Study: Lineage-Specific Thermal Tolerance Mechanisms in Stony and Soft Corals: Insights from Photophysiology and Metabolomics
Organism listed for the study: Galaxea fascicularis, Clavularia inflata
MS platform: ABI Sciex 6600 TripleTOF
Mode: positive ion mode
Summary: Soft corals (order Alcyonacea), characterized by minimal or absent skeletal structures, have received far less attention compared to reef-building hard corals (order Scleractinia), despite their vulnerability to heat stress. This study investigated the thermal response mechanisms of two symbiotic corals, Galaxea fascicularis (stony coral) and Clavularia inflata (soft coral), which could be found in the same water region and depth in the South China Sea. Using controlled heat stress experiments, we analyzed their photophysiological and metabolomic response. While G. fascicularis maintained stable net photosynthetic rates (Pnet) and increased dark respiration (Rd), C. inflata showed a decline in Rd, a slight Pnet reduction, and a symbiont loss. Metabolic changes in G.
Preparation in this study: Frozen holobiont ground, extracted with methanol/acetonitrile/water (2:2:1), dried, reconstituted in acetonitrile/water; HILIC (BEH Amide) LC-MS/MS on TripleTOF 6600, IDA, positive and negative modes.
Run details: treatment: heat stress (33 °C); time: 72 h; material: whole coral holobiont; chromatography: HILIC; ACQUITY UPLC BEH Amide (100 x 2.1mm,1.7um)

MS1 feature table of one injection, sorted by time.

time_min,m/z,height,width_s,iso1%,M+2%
5.13,226.108,9.6e5,7,-,-
5.15,71.060,2.9e6,3,-,-
5.15,112.051,1.3e6,12,-,-
5.16,86.060,7.8e6,4,-,-
5.16,104.071,7.4e6,5,-,-
5.16,87.044,6.5e6,4,-,-
5.16,156.113,5.2e6,5,-,-
5.16,193.020,4.1e6,4,-,-
5.16,88.087,3.8e6,4,-,-
5.16,322.990,1.8e6,11,-,-
5.16,101.095,1.2e6,3,-,-
5.18,71.061,2.9e6,3,-,-
5.18,262.981,1.2e6,11,-,-
5.18,223.041,1.1e6,14,-,-
5.18,121.076,8.9e5,11,-,-
5.19,245.149,3.7e6,7,-,-
5.20,103.087,1.3e6,9,-,-
5.21,289.139,5.6e6,5,-,-
5.21,111.055,2.6e6,13,-,-
5.21,203.103,1.9e6,21,-,-
5.21,138.066,1.5e6,19,-,-
5.21,160.117,1.1e6,7,-,-
5.21,165.077,9.8e5,7,-,-
5.22,143.082,1.2e7,4,-,-
5.22,98.071,6.7e6,32,-,-
5.22,112.062,4.3e6,5,-,-
5.22,196.133,3.6e6,5,-,-
5.22,70.065,2.4e6,9,-,-
5.22,146.980,9.3e5,9,-,-
5.22,150.066,8.8e5,7,-,-
5.23,99.055,5.3e6,12,-,-
5.23,101.071,3.9e6,36,-,-
5.23,190.108,2.6e6,5,-,-
5.23,127.073,1.7e6,36,-,-
5.23,247.004,1.5e6,15,-,-
5.23,213.123,1.2e6,5,-,-
5.23,115.050,1.0e6,18,-,-
5.23,404.993,9.8e5,6,-,-
5.23,180.978,9.1e5,5,-,-
5.23,420.148,8.4e5,3,-,-
5.23,182.032,8.4e5,5,-,-
5.24,126.077,8.0e6,11,-,-
5.24,212.128,6.0e6,5,-,-
5.24,165.058,5.4e6,3,16,-
5.24,144.066,1.6e6,6,-,-
5.24,136.062,1.3e6,57,-,-
5.24,201.123,1.2e6,3,-,-
5.24,177.066,1.1e6,33,-,-
5.24,110.060,1.0e6,7,-,-
5.24,338.967,9.2e5,7,-,-
5.24,160.113,9.2e5,4,-,-
5.25,160.090,7.1e6,5,-,-
5.25,110.071,5.7e6,42,-,-
5.25,122.071,5.1e6,17,10,-
5.25,108.056,3.9e6,28,-,-
5.25,85.051,1.6e6,15,-,-
5.25,160.111,1.5e6,6,-,-
5.25,100.112,1.4e6,7,-,-
5.25,172.087,1.1e6,5,-,-
5.25,285.144,1.0e6,10,-,-
5.25,75.055,9.9e5,13,-,-
5.25,171.067,9.4e5,36,-,-
5.25,151.073,9.3e5,16,-,-
5.26,178.107,3.6e6,4,-,-
5.26,161.094,3.0e6,3,-,-
5.26,297.185,1.9e6,6,-,-
5.26,192.102,1.6e6,4,-,-
5.26,81.045,1.1e6,9,-,-
5.26,163.073,1.1e6,7,-,-
5.26,154.061,1.1e6,40,-,-
5.26,222.133,1.0e6,3,-,-
5.26,91.050,9.8e5,9,-,-
5.26,152.082,8.7e5,6,-,-
5.28,239.139,8.6e6,4,15,-
5.28,100.051,3.6e6,23,-,-
5.28,120.056,2.6e6,11,-,-
5.28,84.081,2.6e6,5,-,-
5.28,240.003,1.1e6,7,-,-
5.29,225.123,4.0e6,3,-,-
5.29,218.150,1.9e6,3,-,-
5.29,189.123,1.8e6,3,-,-
5.29,126.066,1.6e6,14,-,-
5.29,256.154,1.5e6,5,-,-
5.29,215.104,1.1e6,34,-,-
5.29,324.239,8.3e5,9,-,-
5.30,186.089,6.9e6,4,-,-
5.30,163.110,4.1e6,4,-,-
5.30,200.128,3.8e6,5,-,-
5.30,154.073,1.8e6,3,-,-
5.30,184.071,1.5e6,4,-,-
5.30,140.082,1.4e6,10,-,-
5.30,179.092,1.0e6,4,-,-
5.30,103.050,1.0e6,17,-,-
5.30,227.103,8.5e5,22,-,-
5.31,125.071,1.2e7,3,-,-
5.31,102.091,6.0e6,5,-,-
5.31,224.058,3.2e6,3,-,-
5.31,141.102,9.6e5,5,-,-
5.32,101.079,1.3e7,2,9,-
5.32,250.053,2.8e6,3,-,-
5.32,329.057,2.7e6,3,-,-
5.32,355.204,1.4e6,13,-,-
5.32,609.164,1.1e6,5,-,-
5.33,409.014,3.0e6,5,-,-
5.33,157.097,2.3e6,4,-,-
5.33,184.058,2.0e6,10,-,-
5.33,184.094,1.7e6,3,-,-
5.33,217.118,8.9e5,4,-,-
5.34,625.241,1.2e7,3,55,34
5.34,474.175,1.0e7,4,-,-
5.34,502.149,7.5e6,3,52,33
5.34,230.082,7.4e6,3,-,-
5.34,329.102,6.3e6,5,-,-
5.34,496.143,5.3e6,4,35,20
5.34,351.083,5.3e6,5,-,-
5.34,480.166,5.0e6,4,-,-
5.34,228.053,4.5e6,3,-,-
5.34,198.052,3.8e6,6,-,-
5.34,481.169,3.2e6,3,-,-
5.34,208.100,2.9e6,3,-,-
5.34,512.122,1.8e6,3,-,-
5.34,149.027,1.5e6,4,-,-
5.34,499.148,1.5e6,3,62,-
5.34,229.073,1.4e6,5,-,-
5.34,218.139,1.2e6,5,-,-
5.34,524.131,1.1e6,3,-,-
5.34,605.173,1.1e6,3,-,-
5.34,356.205,8.9e5,4,-,-
5.34,332.098,8.1e5,3,-,-
5.35,190.045,7.5e6,5,9,-
5.35,647.224,7.5e6,4,43,33
5.35,480.181,6.5e6,4,-,-
5.35,641.219,5.7e6,4,46,23
5.35,303.155,5.1e6,3,-,-
5.35,164.128,3.5e6,27,-,-
5.35,80.049,3.1e6,13,-,-
5.35,663.201,3.0e6,5,-,-
5.35,669.206,2.5e6,3,37,-
5.35,422.150,2.5e6,4,-,-
5.35,438.128,2.4e6,3,-,-
5.35,514.156,2.2e6,3,-,-
5.35,198.112,2.2e6,4,-,-
5.35,482.165,2.1e6,3,-,-
5.35,404.634,1.8e6,5,39,-
5.35,539.175,1.8e6,3,-,-
5.35,415.624,1.7e6,3,-,-
5.35,370.128,1.7e6,5,-,-
5.35,209.077,1.3e6,3,-,-
5.35,488.158,1.3e6,3,-,-
5.35,444.132,1.3e6,3,-,-
5.35,665.200,1.2e6,3,-,-
5.35,430.149,1.2e6,4,-,-
5.35,139.061,9.9e5,15,-,-
5.35,203.129,8.6e5,8,-,-
5.36,147.078,9.1e6,8,-,-
5.36,72.081,3.3e6,12,-,-
5.36,502.165,2.3e6,3,-,-
5.36,333.165,1.9e6,3,-,-
5.36,396.646,1.6e6,4,-,-
5.36,139.087,9.4e5,26,-,-
5.36,150.103,8.5e5,38,-,-
5.36,518.140,8.3e5,5,-,-
5.37,258.149,4.2e6,3,-,-
5.37,142.086,1.7e6,7,-,-
5.37,301.139,1.4e6,4,-,-
5.37,233.113,1.4e6,7,-,-
5.39,132.077,8.0e6,3,-,-
5.39,228.071,7.0e6,12,-,-
5.39,244.049,3.3e6,12,-,-
5.39,100.082,9.4e5,8,-,-
5.39,170.117,8.3e5,5,-,-
5.40,196.133,7.7e6,5,11,-
5.40,254.161,2.4e6,8,-,-
5.40,146.100,1.4e6,4,-,-
5.40,106.086,1.4e6,7,-,-
5.40,230.069,1.2e6,10,-,-
5.40,142.050,1.1e6,5,-,-
5.41,190.107,4.1e6,6,-,-
5.41,98.060,2.9e6,20,-,-
5.41,274.104,2.9e6,4,-,-
5.41,298.137,2.5e6,4,-,-
5.41,146.098,1.8e6,7,-,-
5.41,309.100,1.2e6,7,-,-
5.41,340.122,1.1e6,3,-,-
5.41,171.063,9.9e5,3,-,-
5.41,363.212,9.3e5,4,-,-
5.41,168.102,8.9e5,3,-,-
5.42,194.117,8.8e6,7,10,-
5.42,183.062,3.3e6,5,-,-
5.42,276.155,2.4e6,3,-,-
5.42,219.097,1.2e6,17,-,-
5.42,266.031,1.2e6,17,-,-
5.42,168.077,1.1e6,7,-,-
5.42,205.044,1.0e6,3,-,-
5.43,160.111,8.5e5,6,-,-
5.44,201.123,1.5e6,5,-,-
5.44,186.112,1.5e6,4,-,-
5.44,212.093,9.1e5,8,-,-
5.45,118.086,1.2e7,5,-,-
5.45,126.077,8.8e6,5,-,-
5.45,156.102,3.8e6,4,-,-
5.45,83.069,3.5e6,5,-,-
5.45,117.066,3.4e6,4,-,-
5.45,198.079,1.7e6,6,-,-
5.45,182.092,1.6e6,17,-,-
5.45,140.093,1.6e6,34,-,-
5.45,201.087,1.6e6,34,-,-
5.45,76.076,1.3e6,5,-,-
5.45,165.088,1.2e6,29,-,-
5.45,177.114,1.1e6,27,-,-
5.45,127.087,1.0e6,32,-,-
5.45,138.055,9.4e5,7,-,-
5.45,190.118,8.3e5,3,-,-
5.46,207.068,2.8e6,3,-,-
5.46,160.133,2.3e6,3,-,-
5.46,173.128,1.4e6,4,-,-
5.46,213.113,9.6e5,35,-,-
5.46,133.076,8.6e5,19,-,-
5.46,549.200,8.2e5,6,-,-
5.46,160.062,8.1e5,21,-,-
5.47,160.089,6.3e6,8,-,-
5.47,291.130,5.5e6,9,17,-
5.47,306.155,2.0e6,5,-,-
5.47,181.097,1.8e6,8,-,-
5.47,137.082,1.5e6,35,-,-
5.47,150.066,9.9e5,15,-,-
5.47,138.103,9.3e5,30,-,-
5.47,259.129,8.2e5,7,-,-
5.49,126.077,7.9e6,3,-,-
5.49,120.102,2.6e6,36,-,-
5.49,183.076,2.3e6,6,-,-
5.49,297.185,2.2e6,4,-,-
5.49,186.035,1.7e6,3,-,-
5.49,196.097,1.5e6,5,-,-
5.49,158.071,1.2e6,26,-,-
5.49,226.108,1.0e6,10,-,-
5.50,177.126,9.0e6,3,-,-
5.50,85.028,7.4e6,3,-,-
5.50,291.166,1.8e6,4,-,-
5.50,71.050,1.3e6,3,-,-
5.50,272.035,1.0e6,17,-,-
5.50,178.072,9.5e5,13,-,-
5.50,217.108,9.5e5,13,-,-
5.50,71.048,8.5e5,3,-,-
5.51,153.102,1.2e6,9,-,-
5.51,163.073,1.1e6,12,-,-
5.52,143.082,7.4e6,4,-,-
5.52,175.108,3.7e6,4,-,-
5.52,292.114,3.1e6,6,-,-
5.52,252.144,1.5e6,3,-,-
5.52,247.004,1.2e6,10,-,-
5.52,152.082,1.1e6,27,-,-
5.53,173.092,2.2e6,6,-,-
5.53,377.137,2.2e6,9,-,-
5.53,173.082,1.9e6,49,-,-
5.53,186.077,1.8e6,30,-,-
5.53,158.081,1.1e6,12,-,-
5.54,84.056,4.3e6,27,-,-
5.54,171.113,3.5e6,11,-,-
5.54,141.066,1.6e6,7,-,-
5.54,114.066,1.6e6,27,-,-
5.54,90.055,1.0e6,7,-,-
5.55,365.105,9.8e6,3,13,-
5.55,126.077,8.5e6,3,-,-
5.55,172.133,7.8e6,5,8,-
5.55,160.090,2.5e6,3,-,-
5.55,232.110,2.1e6,6,-,-
5.55,100.112,1.6e6,17,-,-
5.55,177.077,1.3e6,25,-,-
5.55,124.039,1.1e6,13,-,-
5.55,165.077,1.1e6,13,-,-
5.55,201.113,1.0e6,30,-,-
5.55,184.072,1.0e6,3,-,-
5.56,97.076,4.4e6,71,-,-
5.56,381.079,2.9e6,3,-,-
5.56,234.121,2.0e6,3,-,-
5.56,188.128,2.0e6,10,-,-
5.56,102.066,1.5e6,15,-,-
5.56,164.082,1.2e6,13,-,-
5.56,153.066,1.1e6,6,-,-
5.56,162.067,1.0e6,25,-,-
5.56,237.079,8.6e5,7,-,-
5.57,98.071,5.9e6,7,7,-
5.57,212.139,3.8e6,5,-,-
5.57,129.066,3.0e6,3,-,-
5.57,245.113,3.0e6,5,-,-
5.57,297.185,2.8e6,4,-,-
5.57,111.055,2.8e6,25,-,-
5.57,230.114,2.1e6,3,-,-
5.57,214.108,1.4e6,37,-,-
5.57,97.040,1.2e6,38,-,-
5.57,189.088,8.7e5,25,-,-
5.57,91.050,8.4e5,16,-,-
5.57,239.094,8.3e5,20,-,-
5.58,250.095,1.1e7,3,-,-
5.58,413.173,1.9e6,4,-,-
5.58,800.604,1.8e6,3,-,-
5.58,145.108,1.7e6,5,-,-
5.58,212.128,1.4e6,4,-,-
5.58,178.097,1.0e6,21,-,-
5.58,262.980,8.0e5,5,-,-
5.60,170.118,1.3e7,4,13,-
5.60,126.077,9.0e6,12,9,7
5.60,131.129,6.5e6,7,6,-
5.60,122.071,5.9e6,23,-,-
5.60,288.131,5.7e6,4,-,-
5.60,108.056,4.0e6,14,-,-
5.60,244.142,2.8e6,3,-,-
5.60,341.110,2.2e6,3,-,-
5.60,99.067,2.2e6,26,-,-
5.60,243.098,2.1e6,4,-,-
5.60,84.081,1.8e6,16,-,-
5.60,75.789,1.6e6,3,-,-
5.60,199.108,1.4e6,4,-,-
5.60,186.101,1.1e6,5,-,-
5.60,208.118,9.6e5,17,-,-
5.61,131.082,5.5e6,20,-,-
5.61,112.062,4.1e6,7,-,-
5.61,102.091,3.7e6,10,-,-
5.61,125.082,3.2e6,41,-,-
5.61,113.071,2.5e6,16,-,-
5.61,295.153,2.3e6,5,-,-
5.61,221.993,1.6e6,5,-,-
5.61,172.097,1.2e6,5,-,-
5.61,103.050,1.2e6,17,-,-
5.61,191.093,8.7e5,23,-,-
5.62,83.060,8.2e6,17,-,-
5.62,114.091,5.3e6,6,-,-
5.62,217.154,2.4e6,4,17,76
5.62,187.144,1.3e6,3,-,-
5.62,208.100,1.3e6,3,-,-
5.62,135.047,9.7e5,5,-,-
5.62,179.093,8.7e5,23,-,-
5.63,186.112,3.3e6,5,-,-
5.63,114.103,1.6e6,16,-,-
5.63,193.120,9.7e5,4,-,-
5.64,256.106,1.1e7,4,9,-
5.64,627.154,6.2e6,3,29,14
5.64,201.123,4.6e6,4,-,-
5.64,168.102,1.0e6,4,-,-
5.64,436.726,1.0e6,11,-,-
5.64,198.089,9.2e5,4,-,-
5.65,198.112,7.2e6,4,11,-
5.65,200.032,2.1e6,11,-,-
5.65,416.213,8.9e5,3,-,-
5.66,182.118,3.7e6,6,16,-
5.66,109.076,2.6e6,37,-,-
5.66,228.124,1.1e6,12,-,-
5.66,393.115,9.7e5,3,-,-
5.66,414.762,9.2e5,7,-,-
5.67,176.092,7.4e6,5,8,-
5.67,314.787,6.2e6,8,-,-
5.67,110.071,4.8e6,6,-,-
5.67,454.698,2.3e6,7,-,-
5.67,590.612,2.1e6,7,-,-
5.68,118.086,6.4e6,7,-,-
5.68,232.110,5.3e6,5,15,28
5.68,452.700,4.4e6,7,-,-
5.68,370.754,4.3e6,8,-,-
5.68,316.785,2.3e6,7,-,-
5.68,508.666,2.3e6,7,-,-
5.68,372.752,2.0e6,7,-,-
5.68,412.764,1.8e6,7,-,-
5.68,104.071,1.7e6,4,-,-
5.68,130.098,1.4e6,10,-,-
5.68,510.664,1.4e6,7,-,-
5.68,293.105,1.0e6,12,-,-
5.68,180.872,8.9e5,7,-,-
5.70,289.139,5.9e6,5,13,-
5.70,172.133,3.0e6,5,-,-
5.70,96.928,2.1e6,7,-,-
5.70,592.610,1.4e6,7,-,-
5.70,550.677,1.2e6,7,-,-
5.70,646.578,8.5e5,7,-,-
5.71,177.087,4.6e6,5,-,-
5.71,90.055,1.9e6,5,-,-
5.71,606.643,1.0e6,7,-,-
5.71,215.139,1.0e6,5,-,-
5.72,131.129,5.9e6,9,-,-
5.73,135.047,7.6e6,3,11,-
5.73,217.118,2.7e6,5,-,-
5.73,205.138,2.2e6,18,-,-
5.73,210.112,1.9e6,5,-,-
5.73,197.128,1.9e6,3,-,-
5.73,148.076,1.8e6,4,-,-
5.73,182.058,1.6e6,7,-,-
5.73,204.042,1.1e6,3,-,-
5.73,298.813,9.0e5,13,-,-
5.74,121.089,8.0e6,4,8,-
5.74,167.083,3.5e6,4,-,-
5.74,120.081,2.3e6,4,-,-
5.74,106.065,1.3e6,4,-,-
5.74,81.045,8.4e5,21,-,-
5.76,171.076,4.1e6,17,-,-
5.76,184.133,2.4e6,5,-,-
5.76,376.929,1.7e6,16,-,-
5.76,188.103,1.3e6,4,-,-
5.77,226.118,4.4e6,3,-,-
5.77,182.117,4.2e6,4,-,-
5.77,189.123,1.9e6,3,-,-
